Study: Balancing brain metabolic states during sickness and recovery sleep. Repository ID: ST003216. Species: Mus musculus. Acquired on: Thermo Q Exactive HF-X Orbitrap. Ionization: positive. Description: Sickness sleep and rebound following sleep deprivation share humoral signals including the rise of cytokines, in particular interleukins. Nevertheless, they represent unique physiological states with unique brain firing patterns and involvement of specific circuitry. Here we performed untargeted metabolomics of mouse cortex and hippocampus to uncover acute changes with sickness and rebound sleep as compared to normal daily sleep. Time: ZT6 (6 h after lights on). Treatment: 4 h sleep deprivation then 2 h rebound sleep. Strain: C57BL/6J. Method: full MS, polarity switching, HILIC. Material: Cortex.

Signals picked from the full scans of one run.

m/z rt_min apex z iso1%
416.7413 16.29 2.8e5 - -
510.6636 16.29 2.7e5 - -
452.6990 16.31 1.2e6 - -
438.7877 16.31 8.9e5 - -
238.8755 16.31 8.1e5 - -
476.7436 16.31 6.2e5 - -
454.6970 16.31 5.5e5 - -
676.6558 16.31 4.9e5 1 28
378.7854 16.31 4.5e5 - -
590.7071 16.31 4.0e5 - -
590.6111 16.31 4.0e5 - -
552.6552 16.31 3.6e5 - -
440.7859 16.31 3.5e5 - -
776.6118 16.31 3.0e5 - -
738.6564 16.31 2.8e5 - -
424.7146 16.31 2.6e5 - -
560.6286 16.31 2.6e5 - -
318.7833 16.31 2.5e5 - -
576.6999 16.33 5.3e5 - -
504.6622 16.33 4.0e5 - -
288.0065 16.33 2.8e5 - -
392.7927 16.35 2.4e5 - -
428.7505 16.37 3.3e5 - -
690.6629 16.37 3.1e5 - -
366.7502 16.39 1.1e6 - -
422.7164 16.39 5.4e5 - -
368.7482 16.39 3.6e5 - -
466.7065 16.39 3.1e5 - -
492.7487 16.39 2.5e5 - -
490.7508 16.41 6.7e5 - -
628.6628 16.41 2.9e5 1 51
290.8385 16.43 4.4e6 - -
328.7943 16.43 2.3e6 - -
292.8366 16.43 8.9e5 - -
390.7946 16.43 7.6e5 - -
330.7924 16.43 6.0e5 - -
642.6702 16.43 4.0e5 - -
504.7581 16.44 1.3e6 - -
542.7140 16.44 9.7e5 - -
544.7120 16.44 3.5e5 - -
580.6697 16.44 2.6e5 - -
136.0618 16.46 2.0e6 - -
254.8808 16.46 9.6e5 - -
506.7561 16.46 4.0e5 - -
756.6336 16.46 2.8e5 - -
466.8023 16.48 2.0e6 - -
274.8646 16.48 1.3e6 - -
680.7219 16.48 5.4e5 - -
526.7401 16.48 5.3e5 - -
718.6779 16.48 4.4e5 - -
468.8000 16.48 4.2e5 - -
702.7039 16.48 3.0e5 - -
428.8465 16.50 2.9e6 1 3
642.7660 16.50 8.2e5 - -
488.7841 16.50 7.6e5 - -
664.7481 16.50 3.8e5 - -
450.8283 16.52 1.1e6 - -
277.0946 16.52 4.2e5 - -
818.7294 16.52 4.0e5 - -
135.1015 16.54 3.1e6 - -
236.9088 16.54 2.6e6 - -
132.1019 16.54 2.4e6 - -
136.0215 16.54 1.3e6 - -
604.8102 16.54 1.0e6 - -
626.7921 16.54 6.9e5 - -
258.8907 16.54 3.8e5 - -
176.9667 16.54 3.6e5 - -
802.7567 16.54 3.3e5 - -
472.8103 16.54 2.8e5 - -
176.9649 16.54 2.8e5 - -
412.8724 16.56 1.9e6 - -
434.8546 16.56 4.5e5 - -
780.7739 16.56 3.7e5 - -
176.9666 16.56 3.7e5 - -
390.8905 16.58 2.8e6 - -
588.8362 16.58 1.3e6 - -
742.8180 16.58 8.2e5 - -
610.8181 16.58 4.2e5 - -
590.7999 16.58 3.3e5 - -
566.8543 16.60 1.2e6 - -
764.8008 16.60 4.7e5 - -
147.0764 16.60 2.6e5 - -
220.9349 16.61 7.0e5 - -
114.0662 16.63 3.8e6 - -
104.0705 16.67 4.3e6 - -
217.9977 16.67 4.0e6 - -
171.1127 16.67 2.8e6 - -
132.1018 16.67 2.4e6 - -
176.9667 16.69 4.9e5 - -
212.0890 16.69 3.4e5 - -
572.8623 16.71 8.6e5 - -
176.9516 16.71 5.5e5 - -
212.0901 16.73 3.1e5 - -
114.0662 16.76 3.5e6 - -
396.8985 16.76 9.0e5 - -
308.0907 16.80 6.3e5 - -
748.8276 16.82 3.8e5 - -
98.9841 16.84 1.0e6 - -
352.9474 16.84 2.7e5 - -
726.8456 16.90 9.4e5 - -
902.8099 16.92 3.7e5 - -
374.9166 16.93 4.5e6 1 3
550.8805 16.93 2.5e6 1 6
86.0600 16.93 1.2e6 - -
352.9460 16.93 2.7e5 - -
104.0705 16.95 4.9e6 - -
135.1015 16.97 3.0e6 - -
98.9841 16.97 9.8e5 - -
176.9889 16.97 4.5e5 - -
352.9219 16.97 2.7e5 - -
212.1193 17.01 3.7e5 - -
104.0705 17.03 4.5e6 - -
352.9227 17.10 3.2e5 - -
130.0498 17.12 2.3e6 - -
114.0662 17.14 3.7e6 - -
132.1019 17.14 2.5e6 - -
136.0617 17.14 2.0e6 - -
212.0895 17.16 4.0e5 - -
193.9926 17.16 2.6e5 - -
135.1015 17.20 2.9e6 - -
136.0215 17.20 1.3e6 - -
104.0705 17.22 5.4e6 - -
122.0811 17.22 2.7e6 - -
212.0895 17.23 3.9e5 - -
194.0845 17.29 4.6e6 - -
176.9523 17.29 5.9e5 - -
124.0968 17.33 2.1e6 - -
130.0499 17.37 2.2e6 - -
280.9934 17.40 7.7e5 - -
135.1015 17.42 2.8e6 - -
136.0618 17.44 1.8e6 - -
212.0894 17.44 4.3e5 - -
86.0600 17.46 1.2e6 - -
177.9745 17.48 8.6e5 - -
352.9472 17.50 3.2e5 - -
212.1010 17.52 5.3e5 - -
194.0029 17.52 3.0e5 - -
132.1019 17.54 2.2e6 - -
199.9871 17.54 1.2e6 - -
176.9742 17.54 1.0e6 - -
212.0893 17.57 4.2e5 - -
193.9928 17.57 2.8e5 - -
239.9669 17.59 2.4e5 - -
158.9606 17.61 2.6e6 - -
136.0618 17.61 1.9e6 - -
98.9841 17.61 1.1e6 - -
111.0804 17.61 3.7e5 - -
354.9389 17.65 9.9e5 - -
176.9665 17.65 6.8e5 - -
352.9222 17.65 3.5e5 - -
352.9229 17.70 3.5e5 - -
135.1015 17.72 3.0e6 - -
98.9841 17.72 1.0e6 - -
220.1819 17.72 3.7e5 - -
122.0811 17.74 2.7e6 - -
88.2331 17.78 3.2e5 - -
369.9613 17.80 9.1e5 - -
171.1127 17.82 3.0e6 - -
239.1388 17.82 2.7e6 - -
880.8260 17.82 7.3e5 1 11
415.9306 17.82 2.9e5 - -
212.0706 17.84 3.6e5 - -
136.0618 17.87 1.8e6 - -
904.7715 17.87 3.5e5 - -
104.0705 17.89 4.5e6 - -
212.0893 17.89 4.9e5 - -
178.9753 17.91 9.8e5 - -
176.9670 17.91 7.1e5 - -
530.9028 17.91 3.1e5 - -
193.9926 17.91 2.8e5 - -
135.1015 17.95 2.9e6 - -
704.8622 17.99 2.1e6 - -
176.9668 17.99 6.2e5 - -
352.9242 17.99 3.5e5 - -
193.9927 17.99 2.6e5 - -
552.8442 18.01 1.5e6 - -
135.1015 18.02 3.1e6 - -
130.0499 18.02 2.7e6 - -
143.1066 18.02 1.5e6 - -
392.9146 18.02 2.6e5 - -
132.1018 18.04 2.1e6 - -
176.9757 18.04 7.5e5 - -
176.9675 18.04 5.5e5 - -
195.0011 18.04 3.8e5 - -
352.9476 18.04 3.5e5 - -
124.0869 18.14 8.0e5 - -
212.1203 18.14 3.9e5 - -
217.1796 18.16 2.8e5 - -
104.0705 18.17 4.6e6 - -
114.0662 18.17 3.7e6 - -
212.0900 18.17 3.5e5 - -
136.0618 18.23 1.8e6 - -
114.0661 18.27 3.5e6 - -
158.9606 18.29 2.5e6 - -
353.9380 18.29 9.7e5 - -
194.0844 18.32 4.7e6 - -
104.0705 18.32 4.3e6 - -
132.1018 18.32 2.5e6 - -
135.1015 18.36 3.0e6 - -
176.9534 18.36 3.9e5 - -
